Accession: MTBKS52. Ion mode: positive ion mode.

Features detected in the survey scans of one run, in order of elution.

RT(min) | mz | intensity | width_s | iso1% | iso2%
11.64 | 100.013 | 1.0e1 | 5 | - | -
11.64 | 145.957 | 1.1e1 | 3 | - | -
11.66 | 354.278 | 3.9e1 | 6 | - | -
11.66 | 243.891 | 1.0e1 | 4 | - | -
11.67 | 597.306 | 3.2e1 | 14 | 44 | -
11.67 | 141.003 | 2.5e1 | 11 | - | -
11.67 | 158.009 | 1.9e1 | 4 | - | -
11.68 | 533.357 | 1.5e1 | 4 | - | -
11.68 | 569.231 | 1.2e1 | 4 | - | -
11.69 | 261.230 | 3.5e1 | 4 | - | -
11.69 | 532.363 | 3.2e1 | 4 | - | -
11.69 | 538.317 | 1.6e1 | 4 | - | -
11.70 | 337.279 | 5.1e1 | 10 | - | -
11.70 | 156.985 | 1.3e1 | 6 | - | -
11.70 | 158.003 | 1.3e1 | 6 | - | -
11.72 | 117.965 | 1.5e1 | 6 | - | -
11.73 | 280.239 | 2.2e1 | 7 | - | -
11.74 | 141.964 | 4.4e1 | 6 | - | -
11.75 | 520.355 | 1.3e1 | 5 | - | -
11.75 | 137.965 | 1.2e1 | 4 | - | -
11.77 | 1103.072 | 1.8e1 | 7 | 111 | -
11.77 | 101.073 | 1.1e1 | 4 | - | -
11.79 | 128.954 | 2.5e1 | 6 | - | -
11.79 | 1102.816 | 1.9e1 | 4 | 111 | -
11.79 | 1115.316 | 1.0e1 | 5 | - | -
11.80 | 279.234 | 4.4e1 | 5 | - | -
11.80 | 141.962 | 4.0e1 | 5 | - | -
11.81 | 241.894 | 1.6e1 | 9 | - | -
11.81 | 144.989 | 1.0e1 | 5 | - | -
11.81 | 184.991 | 3.2e1 | 12 | - | -
11.81 | 489.257 | 1.3e1 | 3 | - | -
11.82 | 182.968 | 2.2e1 | 5 | - | -
11.82 | 243.896 | 1.0e1 | 5 | - | -
11.84 | 522.285 | 3.4e1 | 6 | - | -
11.84 | 143.964 | 3.1e1 | 4 | - | -
11.84 | 165.990 | 1.4e1 | 7 | - | -
11.84 | 1104.325 | 1.3e1 | 9 | - | -
11.84 | 243.890 | 1.1e1 | 6 | - | -
11.85 | 496.348 | 3.7e1 | 10 | - | -
11.86 | 128.955 | 2.4e1 | 37 | - | -
11.86 | 748.551 | 1.8e1 | 5 | - | -
11.86 | 130.010 | 1.1e1 | 6 | - | -
11.87 | 100.014 | 1.3e1 | 17 | - | -
11.87 | 471.261 | 1.1e1 | 5 | - | -
11.88 | 489.273 | 2.4e1 | 7 | - | -
11.89 | 138.990 | 9.7e0 | 4 | - | -
11.91 | 137.969 | 1.0e1 | 4 | - | -
11.92 | 507.275 | 1.3e1 | 4 | - | -
11.93 | 111.985 | 1.2e1 | 6 | - | -
11.94 | 113.017 | 3.0e1 | 14 | - | -
11.94 | 182.975 | 2.4e1 | 8 | - | -
11.94 | 241.893 | 2.0e1 | 8 | - | -
11.95 | 115.968 | 2.8e1 | 29 | - | -
11.95 | 616.463 | 1.6e1 | 3 | 39 | -
11.96 | 572.440 | 2.9e1 | 7 | - | -
11.96 | 184.994 | 2.8e1 | 4 | - | -
11.96 | 145.962 | 1.3e1 | 3 | - | -
11.97 | 498.401 | 1.7e1 | 5 | - | -
11.97 | 545.388 | 1.0e1 | 6 | - | -
11.97 | 143.965 | 2.8e1 | 21 | - | -
11.98 | 433.243 | 2.9e1 | 12 | - | -
11.99 | 110.021 | 4.1e1 | 77 | - | -
11.99 | 169.987 | 1.1e1 | 4 | - | -
12.00 | 313.245 | 4.4e1 | 10 | 33 | -
12.00 | 468.389 | 3.2e1 | 3 | - | -
12.00 | 489.355 | 2.4e1 | 7 | - | -
12.00 | 142.995 | 1.2e1 | 9 | - | -
12.00 | 511.401 | 1.0e1 | 5 | - | -
12.00 | 137.963 | 9.8e0 | 6 | - | -
12.01 | 423.335 | 3.1e1 | 10 | - | -
12.01 | 141.002 | 2.2e1 | 12 | - | -
12.01 | 130.972 | 2.1e1 | 13 | - | -
12.02 | 184.991 | 3.9e1 | 4 | - | -
12.02 | 186.967 | 3.3e1 | 6 | - | -
12.02 | 533.385 | 1.8e1 | 5 | - | -
12.02 | 467.359 | 1.7e1 | 7 | - | -
12.02 | 410.353 | 5.0e1 | 4 | - | -
12.02 | 485.389 | 1.7e1 | 10 | - | -
12.02 | 425.382 | 1.2e1 | 5 | - | -
12.03 | 379.312 | 5.3e1 | 7 | - | -
12.03 | 424.366 | 5.0e1 | 4 | - | -
12.03 | 445.317 | 4.7e1 | 10 | - | -
12.04 | 528.414 | 4.3e1 | 5 | - | -
12.04 | 165.992 | 1.3e1 | 3 | - | -
12.05 | 182.971 | 2.2e1 | 3 | - | -
12.05 | 358.267 | 2.1e1 | 7 | - | -
12.05 | 397.336 | 1.4e1 | 7 | - | -
12.06 | 144.985 | 1.0e1 | 9 | - | -
12.07 | 130.974 | 1.8e1 | 4 | - | -
12.07 | 156.996 | 1.2e1 | 5 | - | -
12.08 | 468.397 | 1.9e1 | 3 | - | -
12.08 | 158.008 | 1.4e1 | 7 | - | -
12.08 | 101.070 | 1.1e1 | 6 | - | -
12.08 | 184.993 | 2.8e1 | 4 | - | -
12.08 | 381.345 | 2.0e1 | 7 | - | -
12.08 | 393.324 | 1.0e1 | 6 | - | -
12.09 | 165.995 | 1.7e1 | 5 | - | -
12.11 | 468.392 | 2.2e1 | 4 | - | -
12.11 | 402.294 | 2.1e1 | 10 | - | -
12.11 | 349.293 | 2.0e1 | 5 | - | -
12.11 | 111.986 | 1.6e1 | 4 | - | -
12.12 | 349.303 | 2.1e1 | 8 | - | -
12.12 | 305.271 | 1.1e1 | 3 | - | -
12.12 | 262.152 | 1.0e1 | 5 | - | -
12.13 | 141.966 | 4.7e1 | 12 | - | -
12.13 | 424.362 | 4.7e1 | 4 | - | -
12.13 | 410.357 | 4.4e1 | 6 | - | -
12.13 | 143.962 | 2.5e1 | 4 | - | -
12.14 | 145.967 | 1.0e1 | 4 | - | -
12.17 | 480.309 | 2.0e1 | 6 | - | -
12.17 | 145.940 | 1.1e1 | 4 | - | -
12.18 | 327.255 | 1.5e1 | 3 | - | -
12.18 | 100.015 | 1.3e1 | 4 | - | -
12.19 | 141.990 | 2.0e1 | 7 | - | -
12.19 | 154.998 | 1.3e1 | 7 | - | -
12.20 | 141.962 | 3.7e1 | 6 | - | -
12.20 | 101.074 | 2.0e1 | 3 | - | -
12.20 | 130.971 | 1.7e1 | 16 | - | -
12.20 | 579.302 | 1.6e1 | 9 | - | -
12.21 | 380.344 | 2.0e1 | 4 | - | -
12.21 | 158.010 | 1.4e1 | 7 | - | -
12.23 | 112.520 | 2.2e1 | 44 | - | -
12.23 | 186.961 | 2.2e1 | 5 | - | -
12.23 | 101.506 | 1.0e1 | 2 | - | -
12.23 | 137.966 | 9.9e0 | 3 | - | -
12.25 | 117.964 | 1.3e1 | 12 | - | -
12.25 | 112.963 | 1.2e1 | 7 | - | -
12.26 | 184.989 | 3.6e1 | 15 | - | -
12.26 | 597.319 | 1.0e1 | 4 | - | -
12.27 | 130.015 | 1.2e1 | 8 | - | -
12.27 | 159.974 | 1.0e1 | 6 | - | -
12.29 | 111.982 | 1.0e1 | 4 | - | -
12.30 | 117.960 | 1.4e1 | 3 | - | -
12.30 | 223.990 | 1.1e1 | 7 | - | -
12.31 | 111.523 | 4.0e1 | 47 | - | -
12.33 | 143.963 | 3.2e1 | 12 | - | -
12.33 | 158.008 | 1.3e1 | 2 | - | -
12.34 | 137.972 | 1.2e1 | 4 | - | -
12.34 | 138.989 | 1.0e1 | 5 | - | -
12.35 | 141.960 | 3.0e1 | 3 | - | -
12.35 | 113.966 | 2.7e1 | 3 | - | -
12.38 | 335.268 | 4.2e1 | 8 | - | -
12.39 | 154.975 | 1.7e1 | 5 | - | -
12.39 | 158.006 | 1.7e1 | 4 | - | -
12.40 | 139.992 | 5.3e1 | 55 | - | -
12.40 | 130.967 | 1.5e1 | 3 | - | -
12.41 | 138.982 | 1.0e1 | 5 | - | -
12.41 | 113.968 | 4.1e1 | 13 | - | -
12.41 | 101.508 | 1.0e1 | 5 | - | -
12.43 | 158.965 | 4.5e1 | 9 | - | -
12.45 | 143.967 | 3.5e1 | 9 | - | -
12.46 | 117.962 | 1.3e1 | 5 | - | -
12.46 | 335.263 | 3.2e1 | 7 | - | -
12.46 | 223.992 | 1.7e1 | 4 | - | -
12.47 | 140.999 | 2.8e1 | 21 | - | -
12.47 | 101.072 | 1.7e1 | 8 | - | -
12.48 | 125.963 | 9.5e0 | 2 | - | -
12.49 | 184.987 | 4.1e1 | 5 | - | -
12.50 | 142.997 | 1.4e1 | 6 | - | -
12.51 | 141.983 | 4.1e1 | 5 | - | -
12.52 | 137.968 | 1.4e1 | 7 | - | -
12.53 | 243.892 | 1.8e1 | 4 | - | -
12.54 | 115.968 | 2.9e1 | 32 | - | -
12.54 | 182.972 | 2.7e1 | 7 | - | -
12.55 | 140.960 | 1.2e1 | 5 | - | -
12.56 | 149.028 | 2.8e1 | 8 | - | -
12.57 | 101.012 | 9.6e0 | 5 | - | -
12.57 | 110.020 | 3.8e1 | 35 | - | -
12.57 | 141.964 | 2.7e1 | 2 | - | -
12.57 | 158.012 | 1.1e1 | 5 | - | -
12.57 | 517.367 | 9.2e0 | 6 | - | -
12.58 | 130.971 | 1.3e1 | 8 | - | -
12.60 | 158.965 | 5.1e1 | 5 | - | -
12.60 | 144.984 | 1.3e1 | 9 | - | -
12.61 | 128.959 | 1.3e1 | 5 | - | -
12.62 | 186.963 | 2.6e1 | 4 | - | -
12.62 | 512.425 | 2.1e1 | 4 | - | -
12.63 | 101.073 | 1.4e1 | 6 | - | -
12.63 | 154.968 | 1.3e1 | 3 | - | -
12.63 | 110.019 | 3.2e1 | 15 | - | -
12.63 | 142.996 | 1.4e1 | 3 | - | -
12.63 | 556.450 | 1.1e1 | 4 | - | -
12.64 | 158.007 | 1.9e1 | 8 | - | -
12.65 | 158.967 | 4.3e1 | 11 | - | -
12.65 | 224.000 | 2.2e1 | 7 | - | -
12.66 | 145.958 | 2.2e1 | 6 | - | -
12.66 | 165.991 | 1.8e1 | 10 | - | -
12.69 | 113.967 | 3.4e1 | 13 | - | -
12.71 | 117.964 | 1.8e1 | 10 | - | -
12.72 | 473.353 | 2.2e1 | 8 | - | -
12.74 | 184.992 | 4.3e1 | 8 | - | -
12.75 | 112.519 | 3.0e1 | 39 | - | -
12.75 | 140.999 | 2.8e1 | 5 | - | -
12.77 | 101.073 | 1.3e1 | 3 | - | -
12.79 | 100.013 | 1.7e1 | 56 | - | -
12.79 | 128.956 | 1.6e1 | 7 | - | -
12.79 | 363.317 | 1.4e1 | 2 | - | -
12.79 | 141.004 | 2.6e1 | 5 | - | -
12.79 | 243.890 | 2.4e1 | 5 | - | -
12.79 | 468.398 | 1.6e1 | 6 | - | -
